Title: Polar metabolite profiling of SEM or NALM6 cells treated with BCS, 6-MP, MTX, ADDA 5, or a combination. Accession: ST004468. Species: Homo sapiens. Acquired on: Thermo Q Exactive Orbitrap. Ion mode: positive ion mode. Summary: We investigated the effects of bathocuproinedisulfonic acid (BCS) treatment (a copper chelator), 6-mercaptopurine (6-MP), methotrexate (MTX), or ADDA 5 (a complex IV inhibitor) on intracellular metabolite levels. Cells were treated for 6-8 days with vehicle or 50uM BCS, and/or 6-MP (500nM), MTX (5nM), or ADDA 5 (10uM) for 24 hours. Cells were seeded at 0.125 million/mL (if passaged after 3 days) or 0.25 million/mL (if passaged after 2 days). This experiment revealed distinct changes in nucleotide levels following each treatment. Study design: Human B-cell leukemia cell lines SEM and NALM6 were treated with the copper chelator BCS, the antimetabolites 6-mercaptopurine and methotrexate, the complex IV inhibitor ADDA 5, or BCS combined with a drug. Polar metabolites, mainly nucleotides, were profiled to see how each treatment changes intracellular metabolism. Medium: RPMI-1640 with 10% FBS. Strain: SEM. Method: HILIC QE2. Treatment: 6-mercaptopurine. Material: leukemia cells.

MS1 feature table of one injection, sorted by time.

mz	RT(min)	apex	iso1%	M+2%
772.582	2.58	6.6e5	41	-
388.057	2.58	6.5e5	-	-
221.092	2.58	6.4e5	-	-
249.087	2.58	6.1e5	-	-
172.072	2.58	5.1e5	-	-
815.633	2.58	4.5e5	-	-
208.016	2.58	3.7e5	-	-
138.086	2.58	3.5e5	-	-
750.540	2.58	3.3e5	-	-
168.066	2.58	2.8e5	-	-
800.614	2.58	2.7e5	-	-
720.552	2.58	2.5e5	-	-
460.203	2.58	2.5e5	-	-
226.082	2.58	2.5e5	-	-
211.045	2.58	2.4e5	-	-
797.587	2.58	2.3e5	-	-
157.108	2.58	2.2e5	-	-
236.103	2.58	2.1e5	-	-
701.558	2.58	2.0e5	-	-
478.091	2.58	1.9e5	-	-
201.098	2.58	1.9e5	-	-
245.150	2.58	1.6e5	-	-
261.146	2.58	1.6e5	-	-
124.082	2.61	1.5e6	-	-
152.082	2.61	8.2e5	-	-
175.098	2.61	6.5e5	-	-
116.082	2.61	6.1e5	-	-
199.119	2.61	6.0e5	-	-
208.108	2.61	5.9e5	-	-
193.108	2.61	5.7e5	-	-
181.026	2.61	4.4e5	-	-
123.092	2.61	3.8e5	-	-
218.104	2.61	3.8e5	-	-
295.057	2.61	3.2e5	-	-
352.085	2.61	3.1e5	-	-
780.587	2.61	2.9e5	-	-
324.064	2.61	2.8e5	-	-
792.552	2.61	2.7e5	-	-
179.064	2.61	2.7e5	-	-
253.104	2.61	2.6e5	-	-
186.087	2.61	2.4e5	-	-
172.108	2.61	2.4e5	-	-
745.592	2.61	2.2e5	-	-
240.109	2.61	1.9e5	-	-
126.086	2.61	1.9e5	-	-
251.125	2.61	1.7e5	-	-
262.027	2.61	1.6e5	-	-
180.124	2.63	4.6e5	-	-
219.135	2.63	4.5e5	-	-
108.056	2.63	4.1e5	-	-
179.129	2.63	3.4e5	-	-
233.115	2.63	2.2e5	-	-
166.117	2.63	2.0e5	-	-
368.070	2.66	3.5e5	-	-
280.101	2.66	3.1e5	-	-
73.076	2.68	1.0e6	-	-
74.096	2.68	7.7e5	-	-
89.060	2.68	5.7e5	-	-
131.082	2.68	5.7e5	-	-
138.091	2.68	3.3e5	-	-
132.077	2.68	2.2e5	-	-
88.022	2.68	2.0e5	-	-
227.114	2.68	2.0e5	-	-
145.097	2.68	1.9e5	-	-
147.092	2.71	2.0e5	-	-
123.041	2.71	1.7e5	-	-
85.077	2.73	6.6e5	-	-
125.093	2.73	3.2e5	-	-
151.050	2.73	2.9e5	-	-
180.077	2.73	2.6e5	-	-
111.075	2.73	2.3e5	-	-
126.087	2.73	2.2e5	-	-
223.119	2.73	2.2e5	-	-
225.098	2.73	2.1e5	-	-
211.083	2.73	1.9e5	-	-
351.082	2.75	1.8e6	-	-
251.102	2.75	1.8e6	15	-
99.079	2.75	1.4e6	-	-
124.064	2.75	1.4e6	-	-
283.092	2.75	6.0e5	-	-
229.071	2.75	5.3e5	-	-
124.096	2.75	2.4e5	-	-
227.103	2.75	2.2e5	-	-
100.076	2.75	2.2e5	-	-
168.123	2.80	5.1e5	-	-
130.086	2.80	4.1e5	-	-
170.045	2.83	1.2e6	-	-
188.055	2.83	8.9e5	-	-
324.090	2.83	6.2e5	-	-
72.068	2.83	4.7e5	-	-
298.096	2.83	3.1e5	-	-
199.108	2.83	2.5e5	-	-
196.108	2.83	2.0e5	-	-
179.082	2.85	1.9e5	-	-
206.066	2.88	2.1e5	-	-
111.055	2.90	1.1e6	-	-
233.092	2.90	2.8e5	-	-
784.582	2.93	1.4e6	43	-
783.571	2.93	1.4e6	-	-
836.614	2.93	8.1e5	-	-
554.107	2.93	7.9e5	-	-
790.621	2.93	7.1e5	-	-
795.607	2.93	6.5e5	-	-
834.600	2.93	6.3e5	-	-
431.036	2.93	6.2e5	-	-
735.572	2.93	6.0e5	-	-
225.087	2.93	5.5e5	-	-
337.103	2.93	5.0e5	-	-
299.087	2.93	4.2e5	-	-
524.097	2.93	4.2e5	-	-
332.331	2.93	4.0e5	-	-
766.572	2.93	3.5e5	-	-
268.129	2.93	3.4e5	-	-
257.096	2.93	3.4e5	-	-
663.453	2.93	2.9e5	-	-
770.562	2.93	2.5e5	-	-
347.080	2.93	2.4e5	-	-
380.167	2.93	2.0e5	-	-
322.103	2.93	2.0e5	-	-
158.081	2.93	1.9e5	-	-
421.335	2.93	1.8e5	-	-
227.183	2.93	1.7e5	-	-
213.059	2.93	1.6e5	-	-
208.155	2.95	2.2e5	-	-
96.044	2.95	2.0e5	-	-
220.072	2.98	4.4e5	-	-
196.061	2.98	2.9e5	-	-
214.090	2.98	1.9e5	-	-
162.090	2.98	1.8e5	-	-
227.066	3.00	1.6e6	-	-
212.055	3.00	1.6e6	-	-
115.050	3.00	1.5e6	-	-
87.055	3.00	1.4e6	-	-
74.060	3.00	1.2e6	-	-
141.066	3.00	6.2e5	-	-
96.068	3.00	5.7e5	-	-
99.068	3.00	5.6e5	-	-
355.005	3.00	3.2e5	-	-
278.113	3.00	3.1e5	-	-
211.071	3.00	2.5e5	-	-
160.108	3.00	1.6e5	-	-
70.065	3.00	1.6e5	-	-
107.060	3.03	1.6e6	-	-
96.056	3.03	6.3e5	-	-
90.055	3.03	4.3e5	-	-
165.066	3.03	4.3e5	-	-
86.073	3.03	3.2e5	-	-
151.061	3.03	2.4e5	-	-
124.099	3.03	2.3e5	-	-
130.159	3.03	1.9e5	-	-
269.076	3.05	2.8e5	-	-
190.061	3.05	2.2e5	-	-
304.299	3.08	1.2e6	21	-
355.063	3.08	4.1e5	-	-
460.203	3.08	3.6e5	-	-
798.630	3.08	3.5e5	-	-
775.602	3.08	3.3e5	-	-
240.080	3.08	3.0e5	-	-
246.170	3.08	2.8e5	-	-
278.074	3.08	2.7e5	-	-
377.166	3.08	1.7e5	-	-
119.082	3.10	1.6e6	-	-
100.087	3.10	1.4e6	-	-
109.076	3.10	1.0e6	-	-
167.129	3.10	9.9e5	-	-
84.056	3.10	9.5e5	-	-
194.140	3.10	9.3e5	-	-
144.077	3.10	7.5e5	-	-
206.140	3.10	6.4e5	-	-
141.077	3.10	5.9e5	-	-
84.044	3.10	5.8e5	-	-
200.055	3.10	4.7e5	-	-
207.124	3.10	4.6e5	-	-
80.049	3.10	3.1e5	-	-
288.071	3.10	3.1e5	-	-
171.124	3.10	2.9e5	-	-
105.045	3.10	2.5e5	-	-
141.114	3.10	2.4e5	-	-
124.040	3.10	2.3e5	-	-
180.077	3.10	2.2e5	-	-
97.040	3.10	1.8e5	-	-
243.097	3.12	1.0e6	-	-
271.092	3.12	8.5e5	-	-
341.043	3.12	5.4e5	-	-
306.081	3.12	4.0e5	-	-
297.108	3.12	3.6e5	-	-
168.066	3.12	3.3e5	-	-
129.075	3.12	3.3e5	-	-
80.021	3.12	3.0e5	-	-
180.113	3.12	2.9e5	-	-
307.038	3.12	2.9e5	-	-
316.066	3.12	2.7e5	-	-
323.033	3.12	2.7e5	-	-
120.048	3.12	1.8e5	-	-
237.087	3.12	1.8e5	-	-
174.090	3.12	1.6e5	-	-
82.053	3.15	1.5e6	-	-
396.085	3.15	1.4e6	18	-
97.063	3.15	7.5e5	-	-
547.059	3.15	6.4e5	-	-
194.045	3.15	2.9e5	-	-
363.025	3.15	2.4e5	-	-
335.085	3.15	2.2e5	-	-
135.080	3.15	2.2e5	-	-
149.095	3.17	4.4e5	-	-
179.027	3.17	2.6e5	-	-
192.087	3.20	1.7e6	-	-
170.118	3.20	5.1e5	-	-
168.011	3.20	1.8e5	-	-
100.112	3.22	4.5e5	-	-
132.066	3.22	3.8e5	-	-
114.055	3.22	3.3e5	-	-
196.156	3.22	1.6e5	-	-
125.107	3.22	1.6e5	-	-
102.091	3.22	1.6e5	-	-
103.050	3.25	2.2e5	-	-
72.044	3.25	1.8e5	-	-
157.072	3.25	1.7e5	-	-
130.098	3.30	7.5e5	-	-
111.067	3.32	1.7e6	-	-
100.063	3.32	1.7e6	-	-
340.113	3.32	1.5e6	-	-
99.079	3.32	1.3e6	-	-
112.051	3.32	1.3e6	-	-
127.039	3.32	1.3e6	-	-
107.060	3.32	1.2e6	-	-
76.039	3.32	1.1e6	-	-
119.082	3.32	1.1e6	-	-
115.050	3.32	1.1e6	-	-
445.108	3.32	1.0e6	-	-
114.066	3.32	9.1e5	-	-
373.123	3.32	6.4e5	-	-
99.068	3.32	5.7e5	-	-
96.068	3.32	5.1e5	-	-
746.605	3.32	4.2e5	-	-
111.079	3.32	3.6e5	-	-
311.073	3.32	2.5e5	-	-
257.113	3.32	2.5e5	-	-
212.114	3.32	1.6e5	-	-
226.130	3.32	1.6e5	-	-
786.599	3.35	1.8e6	-	-
788.614	3.35	1.6e6	-	-
139.087	3.35	1.0e6	-	-
746.568	3.35	4.9e5	-	-
269.113	3.35	2.6e5	-	-
266.113	3.35	2.4e5	-	-
185.083	3.35	2.3e5	-	-
157.170	3.35	2.3e5	-	-
124.102	3.35	2.2e5	-	-
150.128	3.35	2.0e5	-	-
118.065	3.35	1.7e5	-	-
195.135	3.35	1.7e5	-	-
190.109	3.37	1.6e6	-	-
231.135	3.37	7.8e5	-	-
120.056	3.37	6.3e5	-	-
194.104	3.37	5.9e5	-	-
189.113	3.37	4.9e5	-	-
233.151	3.37	4.8e5	-	-
126.055	3.37	4.0e5	-	-
205.120	3.37	2.5e5	-	-
272.161	3.37	2.2e5	-	-
169.145	3.37	2.2e5	-	-
218.140	3.37	2.0e5	-	-
263.125	3.37	2.0e5	-	-
259.130	3.37	1.9e5	-	-
224.151	3.37	1.9e5	-	-
261.146	3.37	1.8e5	-	-
162.103	3.37	1.7e5	-	-
192.124	3.40	1.8e6	11	-
177.113	3.40	6.9e5	-	-
217.119	3.40	4.7e5	-	-
235.130	3.40	2.5e5	-	-
147.076	3.40	1.6e5	-	-
162.086	3.40	1.6e5	-	-
202.109	3.42	1.2e6	-	-
204.124	3.42	8.5e5	15	-
249.146	3.42	2.8e5	-	-
216.124	3.45	2.7e5	-	-
191.129	3.45	2.4e5	-	-
179.112	3.45	2.0e5	-	-
274.141	3.45	1.7e5	-	-
127.039	3.47	1.6e6	-	-
161.082	3.47	1.5e6	-	-
121.076	3.47	1.5e6	-	-
810.599	3.47	1.4e6	51	-
196.119	3.47	1.2e6	-	-
732.553	3.47	1.0e6	-	-
796.620	3.47	6.4e5	-	-
207.074	3.47	5.8e5	-	-
142.050	3.47	5.6e5	-	-
746.604	3.47	4.9e5	-	-
186.089	3.47	4.4e5	-	-
329.097	3.47	4.3e5	-	-
99.068	3.47	3.4e5	-	-
343.130	3.47	3.3e5	-	-
133.079	3.47	2.7e5	-	-
137.090	3.47	2.6e5	-	-
238.130	3.47	2.5e5	-	-
311.087	3.47	2.4e5	-	-
203.104	3.47	2.3e5	-	-
380.167	3.47	2.1e5	-	-
200.103	3.47	2.1e5	-	-
167.112	3.47	1.8e5	-	-
203.093	3.47	1.8e5	-	-
289.091	3.49	6.6e5	-	-
229.119	3.49	4.5e5	-	-
221.115	3.49	1.7e5	-	-
147.067	3.49	1.6e5	-	-
100.039	3.52	2.9e5	-	-
243.135	3.54	3.1e5	-	-
210.135	3.57	3.9e5	-	-
247.130	3.57	3.6e5	-	-
154.117	3.57	2.6e5	-	-
146.092	3.57	1.8e5	-	-
270.146	3.57	1.7e5	-	-
420.318	3.57	1.6e5	-	-
288.071	3.59	1.2e6	12	-
193.078	3.59	5.4e5	-	-
90.055	3.59	3.6e5	-	-
234.134	3.59	2.5e5	-	-
270.097	3.59	2.2e5	-	-
211.088	3.59	1.9e5	-	-
433.330	3.59	1.5e5	-	-
100.063	3.62	1.6e6	-	-
112.051	3.62	1.6e6	-	-
107.060	3.62	1.5e6	-	-
86.079	3.62	1.5e6	-	-
101.035	3.62	1.4e6	-	-
76.039	3.62	1.3e6	-	-
115.050	3.62	1.2e6	-	-
232.154	3.62	9.8e5	-	-
100.087	3.62	9.7e5	-	-
306.081	3.62	9.2e5	-	-
878.876	3.62	8.5e5	-	-
152.071	3.62	7.1e5	-	-
120.068	3.62	6.1e5	-	-
99.068	3.62	5.8e5	-	-
177.066	3.62	5.5e5	-	-
97.063	3.62	5.4e5	-	-
165.066	3.62	5.1e5	-	-
121.064	3.62	5.1e5	-	-
96.068	3.62	4.4e5	-	-
143.101	3.62	2.7e5	-	-
355.113	3.62	2.5e5	-	-
134.060	3.62	2.2e5	-	-
174.090	3.62	2.2e5	-	-
211.083	3.62	1.6e5	-	-
451.936	3.64	6.4e5	-	-
279.058	3.64	5.7e5	-	-
482.905	3.64	5.1e5	-	-
113.066	3.64	2.7e5	-	-
880.874	3.64	2.6e5	-	-
323.104	3.64	2.5e5	-	-
162.090	3.64	1.8e5	-	-
113.075	3.66	3.8e5	-	-
170.092	3.69	6.8e5	-	-
168.077	3.69	3.5e5	-	-
185.103	3.69	3.5e5	-	-
145.097	3.69	2.6e5	-	-
205.108	3.69	2.6e5	-	-
223.119	3.69	2.3e5	-	-
157.061	3.69	2.1e5	-	-
196.108	3.69	2.0e5	-	-
225.098	3.69	2.0e5	-	-
70.065	3.69	2.0e5	-	-
112.095	3.69	1.9e5	-	-
250.130	3.69	1.7e5	-	-
82.065	3.69	1.7e5	-	-
141.102	3.69	1.6e5	-	-
244.190	3.71	2.6e5	-	-
115.039	3.71	2.3e5	-	-
172.108	3.71	1.9e5	-	-
104.090	3.71	1.7e5	-	-
199.083	3.71	1.7e5	-	-
480.949	3.71	1.7e5	-	-
198.087	3.71	1.7e5	-	-
221.103	3.71	1.7e5	-	-
124.091	3.74	1.7e6	-	-
131.034	3.74	9.0e5	-	-
99.068	3.74	4.1e5	-	-
202.071	3.74	4.0e5	-	-
114.068	3.74	3.9e5	-	-
130.061	3.74	3.1e5	-	-
382.069	3.74	2.0e5	-	-
206.066	3.74	1.8e5	-	-
195.076	3.76	1.6e6	-	-
873.921	3.76	1.3e6	37	29
127.087	3.76	1.3e6	-	-
359.108	3.76	1.2e6	-	-
466.907	3.76	7.9e5	-	-
174.076	3.76	7.7e5	-	-
452.928	3.76	5.1e5	-	-
846.903	3.76	3.4e5	-	-
262.092	3.76	2.9e5	-	-
144.066	3.76	2.9e5	-	-
812.612	3.76	2.6e5	-	-
663.452	3.76	2.5e5	-	-
315.118	3.76	2.0e5	-	-
184.061	3.76	1.7e5	-	-
524.097	3.76	1.6e5	-	-
